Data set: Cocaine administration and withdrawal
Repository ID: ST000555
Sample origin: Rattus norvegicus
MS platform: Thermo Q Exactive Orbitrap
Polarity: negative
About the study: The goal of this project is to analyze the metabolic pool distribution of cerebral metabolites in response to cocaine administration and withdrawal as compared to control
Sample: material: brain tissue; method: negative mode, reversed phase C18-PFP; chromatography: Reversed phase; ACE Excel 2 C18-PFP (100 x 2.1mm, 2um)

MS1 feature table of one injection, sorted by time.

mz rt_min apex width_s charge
847.0 5.94 1.0e4 6 -
951.3 5.94 9.5e3 6 -
744.5 5.94 9.2e3 6 -
512.4 5.94 8.3e3 2 -
706.5 5.94 8.0e3 3 -
656.9 5.94 7.9e3 4 -
607.7 5.94 7.6e3 5 -
730.8 5.94 6.8e3 4 -
869.7 5.94 6.0e3 8 -
870.8 5.95 1.6e4 2 -
826.8 5.95 1.6e4 5 1
984.6 5.95 1.0e4 2 -
293.3 5.95 1.0e4 2 -
962.1 5.95 1.0e4 7 -
250.9 5.95 9.7e3 3 -
969.2 5.95 9.5e3 4 -
704.3 5.95 5.7e3 3 -
637.6 5.95 5.6e3 19 -
896.7 5.95 3.0e4 5 -
899.7 5.95 1.7e4 3 -
744.0 5.95 1.3e4 4 -
691.0 5.95 1.0e4 9 -
731.6 5.95 9.3e3 5 -
772.0 5.95 8.9e3 2 -
880.7 5.95 8.7e3 6 -
406.7 5.95 8.4e3 3 -
949.4 5.95 8.3e3 5 -
983.2 5.95 7.4e3 4 -
636.9 5.95 7.1e3 5 -
425.6 5.95 7.0e3 3 1
487.3 5.95 6.9e3 6 -
407.3 5.95 6.4e3 4 -
273.2 5.95 6.0e3 3 -
409.3 5.96 3.8e4 4 -
742.6 5.96 2.6e4 9 -
718.6 5.96 2.4e4 18 -
676.0 5.96 2.2e4 4 -
764.5 5.96 2.0e4 4 1
909.3 5.96 1.9e4 2 -
732.4 5.96 1.5e4 2 -
835.5 5.96 1.3e4 3 -
825.3 5.96 1.2e4 8 -
757.6 5.96 1.0e4 2 -
820.3 5.96 1.0e4 5 1
884.6 5.96 9.8e3 2 -
437.5 5.96 8.2e3 15 -
970.5 5.96 8.1e3 2 -
998.4 5.96 7.8e3 3 -
621.7 5.96 7.5e3 2 -
563.8 5.96 7.3e3 5 -
799.6 5.96 6.6e3 2 -
705.5 5.96 6.0e3 5 -
866.3 5.96 5.7e3 5 -
299.3 5.97 3.0e4 2 1
423.3 5.97 1.7e4 2 -
978.9 5.97 1.4e4 5 -
375.1 5.97 1.3e4 2 -
272.9 5.97 1.2e4 2 -
405.4 5.97 1.1e4 6 -
692.0 5.97 1.0e4 3 -
994.6 5.97 9.5e3 4 -
739.7 5.97 8.8e3 6 -
822.7 5.97 6.8e3 5 -
451.4 5.97 6.6e3 4 -
754.7 5.97 6.6e3 4 -
707.6 5.97 6.2e3 8 -
318.4 5.97 2.0e4 3 -
976.1 5.97 1.8e4 6 -
419.5 5.97 1.7e4 3 -
662.7 5.97 1.1e4 17 -
629.6 5.97 8.8e3 5 -
822.2 5.97 8.3e3 2 1
924.9 5.97 7.7e3 2 -
713.4 5.97 7.2e3 12 -
907.9 5.97 6.9e3 5 -
806.7 5.97 6.2e3 5 -
395.3 5.98 3.5e4 2 -
976.6 5.98 3.3e4 3 1
834.6 5.98 1.3e4 18 -
829.7 5.98 8.8e3 4 -
712.6 5.98 8.5e3 2 -
364.5 5.98 8.3e3 6 -
406.3 5.98 7.6e3 2 -
473.4 5.98 6.6e3 9 -
846.4 5.99 1.9e4 4 -
741.8 5.99 1.7e4 4 -
987.0 5.99 1.5e4 3 1
356.7 5.99 1.1e4 5 -
664.9 5.99 1.0e4 5 -
774.5 5.99 9.8e3 10 -
819.1 5.99 8.9e3 3 -
999.2 5.99 8.8e3 3 -
933.6 5.99 8.7e3 2 1
618.7 5.99 8.3e3 5 -
669.5 5.99 8.2e3 8 -
159.0 5.99 8.1e3 22 -
701.7 5.99 7.7e3 6 -
535.4 5.99 6.9e3 7 -
696.4 5.99 6.8e3 7 -
845.0 5.99 6.6e3 4 -
352.4 5.99 3.5e4 6 -
355.4 5.99 2.7e4 3 -
566.3 5.99 2.5e4 2 1
665.9 5.99 2.4e4 3 1
991.0 5.99 1.1e4 10 -
738.6 5.99 7.2e3 4 -
663.6 5.99 6.6e3 4 -
710.5 5.99 6.0e3 5 -
315.2 5.99 5.6e3 4 -
661.7 6.00 3.6e4 16 -
928.2 6.00 3.2e4 16 -
603.8 6.00 2.3e4 3 -
452.4 6.00 1.7e4 3 -
690.5 6.00 1.1e4 3 -
691.5 6.00 9.9e3 5 -
688.9 6.00 9.9e3 3 -
937.3 6.00 9.9e3 7 -
679.6 6.00 9.3e3 6 -
632.0 6.00 8.4e3 4 -
753.1 6.00 7.4e3 4 -
558.3 6.00 7.3e3 2 -
726.7 6.00 6.6e3 8 -
700.6 6.00 6.2e3 8 -
841.8 6.00 6.0e3 5 -
390.4 6.00 5.9e3 3 -
639.9 6.00 5.9e3 3 -
980.3 6.01 2.7e4 6 -
911.9 6.01 2.7e4 5 -
782.0 6.01 2.6e4 3 1
371.0 6.01 1.9e4 3 -
435.3 6.01 1.7e4 3 -
939.4 6.01 1.4e4 7 -
762.6 6.01 1.4e4 14 -
759.0 6.01 1.4e4 4 -
790.6 6.01 1.3e4 19 -
635.7 6.01 1.3e4 3 1
731.7 6.01 1.2e4 5 -
693.4 6.01 1.0e4 3 -
870.5 6.01 1.0e4 9 -
556.4 6.01 7.9e3 3 1
394.4 6.01 7.8e3 4 -
814.3 6.01 6.5e3 5 -
745.0 6.01 5.6e3 5 -
912.3 6.02 3.4e4 31 -
852.6 6.02 2.2e4 10 -
959.5 6.02 1.9e4 9 -
909.6 6.02 1.7e4 5 -
871.7 6.02 1.6e4 6 -
990.1 6.02 1.6e4 2 -
945.0 6.02 1.5e4 7 -
923.0 6.02 1.4e4 3 -
827.4 6.02 9.8e3 4 -
858.6 6.02 9.6e3 7 -
800.6 6.02 9.1e3 4 -
721.7 6.02 9.0e3 2 -
869.1 6.02 8.6e3 6 -
720.6 6.02 8.1e3 4 -
653.5 6.02 7.6e3 8 -
794.0 6.02 7.5e3 6 -
522.7 6.02 5.7e3 5 -
900.4 6.02 3.7e4 12 -
742.8 6.02 2.5e4 7 -
686.7 6.02 1.6e4 6 -
351.3 6.02 1.5e4 7 -
820.9 6.02 1.2e4 2 -
971.1 6.02 1.1e4 4 -
736.6 6.02 1.1e4 7 1
977.1 6.02 1.0e4 4 -
983.9 6.02 9.6e3 7 -
181.1 6.02 6.3e3 9 -
651.6 6.02 6.1e3 8 -
137.0 6.02 6.1e3 9 -
757.4 6.02 5.9e3 4 -
158.4 6.02 5.6e3 3 -
816.4 6.02 5.6e3 6 -
657.6 6.03 2.6e4 8 -
917.3 6.03 1.7e4 4 -
811.6 6.03 1.6e4 15 -
995.9 6.03 1.4e4 3 1
782.4 6.03 1.3e4 7 -
932.4 6.03 1.3e4 4 -
884.3 6.03 1.1e4 5 -
695.4 6.03 1.0e4 4 -
940.6 6.03 1.0e4 3 -
727.8 6.03 9.5e3 6 -
523.4 6.03 9.1e3 8 -
824.1 6.03 8.7e3 7 -
775.7 6.03 7.8e3 12 -
706.2 6.03 7.3e3 5 -
895.3 6.03 7.2e3 5 -
545.5 6.03 5.7e3 7 -
658.9 6.04 3.5e4 9 -
926.3 6.04 2.8e4 2 -
872.9 6.04 2.5e4 3 -
836.1 6.04 1.7e4 7 -
848.5 6.04 1.4e4 6 -
846.0 6.04 1.4e4 7 -
982.1 6.04 1.3e4 3 -
870.8 6.04 1.3e4 3 -
773.9 6.04 1.2e4 6 -
